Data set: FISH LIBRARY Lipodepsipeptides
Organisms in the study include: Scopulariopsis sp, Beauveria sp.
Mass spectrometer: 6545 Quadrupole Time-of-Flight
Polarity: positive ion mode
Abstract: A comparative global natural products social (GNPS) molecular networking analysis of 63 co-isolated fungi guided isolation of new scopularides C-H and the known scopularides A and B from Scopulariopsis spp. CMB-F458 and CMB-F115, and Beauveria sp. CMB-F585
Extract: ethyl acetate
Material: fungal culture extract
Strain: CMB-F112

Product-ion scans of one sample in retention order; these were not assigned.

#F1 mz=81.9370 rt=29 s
51.9403 = 13
55.9345 = 100
56.9439 = 23
68.9499 = 11

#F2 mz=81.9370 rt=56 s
53.9404 = 12
54.9439 = 6
55.9346 = 100
67.9504 = 17

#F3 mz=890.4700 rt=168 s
123.0631 = 1
140.0742 = 1
141.0753 = 1
154.0804 = 2
221.1447 = 1
405.1877 = 1
419.2287 = 1
432.2230 = 2
504.2521 = 2
674.3515 = 1
674.3887 = 2
702.3616 = 1
757.8080 = 1
763.3992 = 1
765.4070 = 1
773.4332 = 1
848.4565 = 1
890.4704 = 100

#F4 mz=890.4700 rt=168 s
124.0671 = 1
192.0757 = 3
274.0062 = 2
383.2025 = 2
464.2496 = 1
480.2693 = 2
504.2499 = 2
532.2601 = 2
589.3249 = 1
603.3478 = 2
674.3533 = 4
701.3583 = 1
761.0803 = 1
763.4073 = 1
773.4370 = 3
851.0883 = 1
887.7078 = 1
890.4709 = 100

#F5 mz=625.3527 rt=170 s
69.8859 = 1
126.0291 = 1
251.1615 = 1
262.9749 = 1
285.1811 = 1
312.1728 = 1
377.8412 = 1
392.1569 = 2
438.2081 = 2
499.2930 = 1
508.2690 = 1
526.3286 = 1
555.3307 = 1
597.3691 = 2
599.4076 = 1
607.3372 = 3
608.3445 = 3
625.3568 = 100

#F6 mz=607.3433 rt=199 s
107.0464 = 3
135.0447 = 5
166.0624 = 3
192.1088 = 2
310.1791 = 6
310.2165 = 3
320.1693 = 2
426.2395 = 2
464.2675 = 3
480.2726 = 2
481.2873 = 2
490.2846 = 2
507.2529 = 2
508.3076 = 2
535.2888 = 2
579.3486 = 11
580.3480 = 4
607.3471 = 100

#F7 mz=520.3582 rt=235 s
174.1441 = 12
223.0355 = 5
417.2984 = 7
433.2914 = 100
434.2976 = 40

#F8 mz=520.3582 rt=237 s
73.0253 = 5
418.2946 = 4
433.2914 = 100
434.2947 = 38
435.2918 = 21

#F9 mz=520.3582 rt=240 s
83.0830 = 19
85.0984 = 15
115.9670 = 9
203.1024 = 8
208.1655 = 19
268.1593 = 6
316.2660 = 12
339.1799 = 6
418.2957 = 5
433.2914 = 100
434.2940 = 40
447.3164 = 8

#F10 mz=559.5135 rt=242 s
107.0495 = 5
110.0364 = 7
117.0913 = 4
138.0627 = 13
175.0474 = 3
175.0892 = 4
180.1397 = 8
216.1046 = 12
231.0853 = 6
233.1461 = 8
294.1272 = 4
341.2022 = 5
424.6911 = 6
515.3087 = 14
517.3416 = 3
556.4149 = 2
559.5165 = 100

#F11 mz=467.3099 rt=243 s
57.0679 = 14
70.0739 = 6
73.0253 = 24
115.0741 = 27
425.3327 = 3
449.3049 = 7
450.2983 = 16
467.3132 = 100

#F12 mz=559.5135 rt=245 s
87.0454 = 8
119.0831 = 5
120.0021 = 3
135.0052 = 2
148.1106 = 2
155.0851 = 2
177.0866 = 4
191.0882 = 3
235.1505 = 2
261.1069 = 5
327.1815 = 2
343.2189 = 4
343.3145 = 2
457.2741 = 5
508.1342 = 7
515.3119 = 8
517.3247 = 2
559.5156 = 100

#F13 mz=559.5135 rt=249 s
57.0708 = 4
73.0317 = 5
128.9308 = 4
185.9647 = 6
210.1479 = 1
273.1271 = 9
301.2455 = 4
317.9289 = 5
367.0376 = 2
399.2365 = 10
457.2823 = 2
470.1786 = 3
515.3267 = 8
516.3194 = 9
559.5213 = 100

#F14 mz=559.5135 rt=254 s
60.0452 = 4
226.1133 = 2
254.8651 = 2
284.2715 = 1
344.3329 = 1
370.2102 = 5
383.1617 = 1
397.2224 = 2
559.5145 = 100

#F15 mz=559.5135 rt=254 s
95.0819 = 10
96.0815 = 3
184.9779 = 2
240.1376 = 4
264.2650 = 4
527.3821 = 3
559.5104 = 100

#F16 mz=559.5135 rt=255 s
109.0773 = 6
123.0390 = 2
140.0642 = 3
263.0388 = 6
268.0748 = 4
375.2573 = 4
383.8110 = 1
485.3230 = 3
515.3010 = 4
557.0932 = 4
559.5153 = 100

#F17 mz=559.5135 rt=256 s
95.0852 = 2
140.0635 = 2
198.0710 = 4
338.3026 = 1
371.1695 = 2
437.0181 = 4
457.2670 = 2
498.3288 = 2
501.4194 = 2
559.5173 = 100

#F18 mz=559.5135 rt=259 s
60.0420 = 5
119.0272 = 12
119.0493 = 1
136.0644 = 3
137.0581 = 7
312.7917 = 2
393.2980 = 6
415.2967 = 3
475.2988 = 2
487.3564 = 3
513.3701 = 8
515.3228 = 6
557.7324 = 2
559.5196 = 100

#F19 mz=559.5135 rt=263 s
85.0263 = 1
110.0949 = 5
115.1092 = 7
140.0679 = 10
195.9883 = 5
207.0958 = 1
245.1649 = 2
341.3912 = 2
392.3876 = 1
393.2442 = 1
445.3205 = 3
475.3165 = 3
488.3374 = 5
514.3856 = 2
555.8173 = 1
559.5159 = 100

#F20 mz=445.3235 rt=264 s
73.0463 = 100
74.0484 = 27
83.0483 = 15
93.0735 = 16
110.0178 = 5
147.0622 = 24
148.0635 = 26
192.9948 = 35
262.0967 = 52
267.0027 = 13
285.1041 = 37
353.2201 = 8
389.2416 = 21
399.2257 = 13
445.3257 = 80

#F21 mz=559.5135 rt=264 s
69.0710 = 3
73.0320 = 10
96.0429 = 6
131.0883 = 6
140.0668 = 45
186.8852 = 6
387.2547 = 7
423.2659 = 3
445.2483 = 6
466.2719 = 4
514.3735 = 9
516.3182 = 2
559.5156 = 100

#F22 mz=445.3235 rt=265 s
55.0582 = 31
72.0807 = 27
73.0486 = 100
74.0470 = 25
105.0633 = 17
132.0804 = 18
147.0645 = 51
163.0166 = 14
185.1060 = 10
207.0484 = 10
207.9836 = 5
223.2022 = 7
259.1273 = 5
329.1964 = 31
407.7265 = 7
427.3052 = 5
445.3172 = 24

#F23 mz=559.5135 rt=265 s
140.0684 = 10
184.9762 = 3
195.0615 = 5
210.9512 = 2
212.9799 = 1
259.1443 = 9
445.3215 = 1
480.3624 = 3
521.2645 = 2
524.2686 = 4
531.6086 = 2
544.3694 = 2
557.4551 = 1
559.5151 = 100

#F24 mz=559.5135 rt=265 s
138.0946 = 8
189.0936 = 1
199.0788 = 1
354.8771 = 1
505.2951 = 3
513.3729 = 3
515.2970 = 2
517.0596 = 2
524.3147 = 3
559.5156 = 100

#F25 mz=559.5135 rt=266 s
55.0530 = 1
94.0228 = 2
101.0605 = 4
117.0887 = 4
128.8670 = 4
375.2292 = 3
457.2712 = 2
475.3021 = 3
513.3669 = 2
516.3248 = 2
517.3389 = 3
559.5152 = 100

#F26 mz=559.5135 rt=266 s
73.0313 = 11
111.0431 = 8
242.8372 = 3
252.9739 = 3
429.2692 = 4
452.2643 = 4
515.3054 = 9
544.8211 = 3
559.5168 = 100

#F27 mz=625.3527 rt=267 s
57.0329 = 3
157.1245 = 3
276.0851 = 3
357.2307 = 1
412.2391 = 2
455.2076 = 2
498.2912 = 2
499.2951 = 1
528.3482 = 2
554.3238 = 1
589.2545 = 2
597.3849 = 1
598.3604 = 1
607.3524 = 4
608.3640 = 1
611.3209 = 1
622.8901 = 1
625.3582 = 100

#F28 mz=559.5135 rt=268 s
95.0825 = 14
129.9924 = 2
252.1201 = 5
253.1610 = 1
281.1382 = 1
387.3228 = 4
462.3545 = 5
513.3710 = 2
514.3726 = 1
529.2871 = 5
559.5178 = 100

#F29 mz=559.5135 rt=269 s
90.9738 = 4
96.0863 = 2
129.9846 = 3
242.1111 = 4
248.1015 = 6
256.0693 = 3
291.8127 = 3
335.1235 = 2
443.1655 = 2
485.3762 = 1
515.3169 = 2
559.5167 = 100

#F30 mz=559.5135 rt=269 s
62.9782 = 1
90.9774 = 1
95.0894 = 2
109.1021 = 2
119.0227 = 3
184.0750 = 5
257.1042 = 2
295.0995 = 2
348.7857 = 1
373.2634 = 1
414.3051 = 2
440.1354 = 4
473.2567 = 2
482.3415 = 3
488.2601 = 1
557.6554 = 3
559.5153 = 100
